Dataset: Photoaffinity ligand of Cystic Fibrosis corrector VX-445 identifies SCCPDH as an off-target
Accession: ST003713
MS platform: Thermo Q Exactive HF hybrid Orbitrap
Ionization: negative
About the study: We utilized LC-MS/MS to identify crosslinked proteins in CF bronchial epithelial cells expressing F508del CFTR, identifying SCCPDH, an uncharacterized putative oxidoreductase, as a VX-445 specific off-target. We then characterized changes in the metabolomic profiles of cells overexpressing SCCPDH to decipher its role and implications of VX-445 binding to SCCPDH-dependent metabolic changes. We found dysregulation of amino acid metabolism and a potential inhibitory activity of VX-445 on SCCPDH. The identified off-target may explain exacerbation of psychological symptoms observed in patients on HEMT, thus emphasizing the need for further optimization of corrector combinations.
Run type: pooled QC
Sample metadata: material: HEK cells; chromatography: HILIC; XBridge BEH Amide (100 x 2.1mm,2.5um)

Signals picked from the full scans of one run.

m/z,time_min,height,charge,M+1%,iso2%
361.063,1.25,1.8e5,1,28,-
511.080,1.25,1.8e5,1,53,23
417.211,1.25,1.1e5,1,31,-
421.030,1.25,1.1e5,1,27,29
952.237,1.25,1.0e5,1,77,44
951.237,1.25,1.0e5,-,-,-
434.013,1.25,9.3e4,-,-,-
391.056,1.25,8.3e4,-,-,-
317.055,1.25,5.2e4,-,-,-
249.150,1.25,5.0e4,-,-,-
451.182,1.25,3.9e4,-,-,-
565.014,1.25,3.8e4,-,-,-
641.017,1.25,3.2e4,-,-,-
471.009,1.25,3.2e4,-,-,-
490.998,1.25,3.2e4,-,-,-
599.059,1.25,2.9e4,-,-,-
271.228,1.26,1.9e5,1,22,-
463.219,1.26,1.8e5,1,25,-
431.032,1.26,1.7e5,1,32,37
449.044,1.26,1.4e5,-,-,-
497.028,1.26,1.3e5,1,37,31
505.051,1.26,1.0e5,-,-,-
451.023,1.26,9.8e4,1,35,42
313.239,1.26,9.4e4,-,-,-
389.182,1.26,9.0e4,-,-,-
353.201,1.26,7.3e4,-,-,-
295.068,1.26,5.8e4,-,-,-
282.995,1.26,5.2e4,-,-,-
152.035,1.26,5.1e4,-,-,-
247.044,1.26,5.1e4,-,-,-
283.192,1.26,4.7e4,-,-,-
451.219,1.26,4.6e4,-,-,-
525.041,1.26,4.4e4,-,-,-
427.033,1.26,4.4e4,-,-,-
475.219,1.26,4.2e4,-,-,-
454.052,1.26,4.0e4,-,-,-
447.028,1.26,3.8e4,-,-,-
289.012,1.26,3.8e4,-,-,-
244.985,1.26,3.8e4,-,-,-
269.176,1.26,3.4e4,-,-,-
566.997,1.26,3.4e4,-,-,-
447.188,1.26,3.2e4,-,-,-
193.087,1.26,3.1e4,-,-,-
519.245,1.26,3.1e4,-,-,-
435.187,1.27,2.3e5,1,19,-
537.256,1.27,1.4e5,1,31,-
447.224,1.27,1.1e5,-,-,-
509.225,1.27,8.8e4,-,-,-
521.261,1.27,8.3e4,-,-,-
213.149,1.27,8.1e4,-,-,-
241.145,1.27,7.5e4,-,-,-
391.161,1.27,7.3e4,-,-,-
253.145,1.27,7.2e4,-,-,-
435.224,1.27,6.2e4,-,-,-
611.293,1.27,6.1e4,-,-,-
465.198,1.27,5.5e4,-,-,-
423.188,1.27,5.3e4,-,-,-
431.229,1.27,5.0e4,-,-,-
199.134,1.27,5.0e4,-,-,-
509.260,1.27,4.8e4,-,-,-
180.989,1.27,4.6e4,-,-,-
505.266,1.27,4.4e4,-,-,-
168.030,1.27,4.2e4,-,-,-
323.169,1.27,4.1e4,-,-,-
585.009,1.27,3.9e4,-,-,-
433.208,1.27,3.8e4,-,-,-
397.227,1.27,3.8e4,-,-,-
209.154,1.27,3.8e4,-,-,-
403.162,1.27,3.8e4,-,-,-
525.256,1.27,3.7e4,-,-,-
406.997,1.27,3.7e4,-,-,-
565.251,1.27,3.7e4,-,-,-
510.010,1.27,3.6e4,-,-,-
377.039,1.27,3.6e4,-,-,-
443.016,1.27,3.5e4,-,-,-
1025.255,1.27,3.4e4,-,-,-
243.196,1.27,3.3e4,-,-,-
271.013,1.27,3.3e4,-,-,-
461.204,1.27,3.2e4,-,-,-
515.015,1.27,3.2e4,-,-,-
551.271,1.27,3.2e4,-,-,-
403.021,1.27,3.2e4,-,-,-
493.266,1.27,3.1e4,-,-,-
437.062,1.28,1.9e5,1,31,23
285.207,1.28,1.1e5,-,-,-
403.197,1.28,7.2e4,-,-,-
449.203,1.28,5.2e4,-,-,-
195.811,1.28,5.2e4,-,-,-
383.015,1.28,4.7e4,-,-,-
491.214,1.28,4.3e4,-,-,-
595.298,1.28,4.3e4,-,-,-
315.137,1.28,4.0e4,-,-,-
167.836,1.28,4.0e4,-,-,-
168.999,1.28,3.9e4,-,-,-
1026.256,1.28,3.7e4,1,87,-
371.015,1.28,3.6e4,-,-,-
459.224,1.28,3.5e4,-,-,-
669.335,1.28,3.3e4,-,-,-
461.240,1.28,3.1e4,-,-,-
315.254,1.28,3.0e4,-,-,-
243.160,1.29,1.3e5,-,-,-
347.012,1.29,6.7e4,-,-,-
197.808,1.29,6.3e4,-,-,-
373.187,1.29,6.3e4,-,-,-
377.146,1.29,5.8e4,-,-,-
477.235,1.29,5.2e4,-,-,-
451.040,1.29,4.5e4,-,-,-
271.192,1.29,4.3e4,-,-,-
315.182,1.29,3.7e4,-,-,-
420.196,1.29,3.3e4,-,-,-
283.155,1.29,3.0e4,-,-,-
547.022,1.29,3.0e4,-,-,-
183.004,1.30,1.7e5,-,-,-
211.097,1.30,8.8e4,-,-,-
215.165,1.30,7.5e4,-,-,-
151.039,1.30,7.5e4,-,-,-
375.166,1.30,6.1e4,-,-,-
405.177,1.30,4.7e4,-,-,-
185.118,1.30,4.7e4,-,-,-
309.153,1.30,4.3e4,-,-,-
257.176,1.30,4.1e4,-,-,-
359.172,1.30,3.9e4,-,-,-
421.172,1.30,3.6e4,-,-,-
405.000,1.30,3.6e4,-,-,-
169.834,1.30,3.6e4,-,-,-
150.988,1.30,3.5e4,-,-,-
325.167,1.30,3.1e4,-,-,-
417.177,1.30,3.0e4,-,-,-
219.030,1.31,1.4e5,-,-,-
211.046,1.31,1.4e5,-,-,-
229.144,1.31,9.9e4,-,-,-
215.092,1.31,9.8e4,-,-,-
135.044,1.31,7.6e4,-,-,-
93.009,1.31,7.4e4,-,-,-
283.111,1.31,5.5e4,-,-,-
302.005,1.31,4.8e4,-,-,-
289.041,1.31,4.7e4,-,-,-
385.011,1.31,3.8e4,-,-,-
335.014,1.31,3.5e4,-,-,-
349.151,1.31,3.5e4,-,-,-
172.106,1.31,3.5e4,-,-,-
361.012,1.31,3.3e4,-,-,-
381.000,1.31,3.3e4,-,-,-
373.151,1.31,3.1e4,-,-,-
285.171,1.31,3.1e4,-,-,-
377.004,1.32,2.2e5,1,25,28
317.037,1.32,1.6e5,1,19,-
358.994,1.32,1.6e5,1,25,26
99.045,1.32,1.1e5,-,-,-
187.007,1.32,1.0e5,-,-,-
242.038,1.32,1.0e5,-,-,-
434.991,1.32,8.7e4,-,-,-
361.151,1.32,8.7e4,-,-,-
243.036,1.32,7.7e4,-,-,-
288.044,1.32,6.4e4,-,-,-
335.135,1.32,6.1e4,-,-,-
270.208,1.32,6.1e4,-,-,-
302.023,1.32,5.9e4,-,-,-
144.045,1.32,5.5e4,-,-,-
194.988,1.32,5.2e4,-,-,-
239.092,1.32,5.1e4,-,-,-
146.054,1.32,5.0e4,-,-,-
183.102,1.32,4.3e4,-,-,-
201.149,1.32,4.3e4,-,-,-
363.043,1.33,2.0e5,1,28,-
301.006,1.33,1.9e5,-,-,-
423.009,1.33,1.9e5,1,25,25
215.129,1.33,1.2e5,-,-,-
187.134,1.33,8.1e4,-,-,-
347.135,1.33,7.1e4,-,-,-
97.066,1.33,6.0e4,-,-,-
401.006,1.33,5.0e4,-,-,-
579.030,1.33,4.9e4,-,-,-
155.107,1.33,4.5e4,-,-,-
245.139,1.33,4.0e4,-,-,-
465.018,1.33,3.9e4,-,-,-
321.119,1.33,3.3e4,-,-,-
153.091,1.33,3.2e4,-,-,-
375.025,1.34,2.0e5,1,25,23
353.014,1.34,1.6e5,1,21,44
199.097,1.34,1.3e5,-,-,-
380.033,1.34,1.0e5,1,25,-
346.032,1.34,8.9e4,-,-,-
305.125,1.34,7.1e4,-,-,-
347.029,1.34,7.0e4,-,-,-
113.060,1.34,6.1e4,-,-,-
491.163,1.34,6.0e4,-,-,-
157.086,1.34,5.5e4,-,-,-
127.039,1.34,5.5e4,-,-,-
287.223,1.34,5.4e4,-,-,-
333.119,1.34,5.3e4,-,-,-
510.988,1.34,5.1e4,-,-,-
319.002,1.34,5.1e4,-,-,-
213.113,1.34,5.0e4,-,-,-
305.023,1.34,4.2e4,-,-,-
257.103,1.34,4.0e4,-,-,-
440.999,1.34,3.8e4,-,-,-
379.161,1.34,3.5e4,-,-,-
152.001,1.34,3.4e4,-,-,-
499.004,1.34,3.3e4,-,-,-
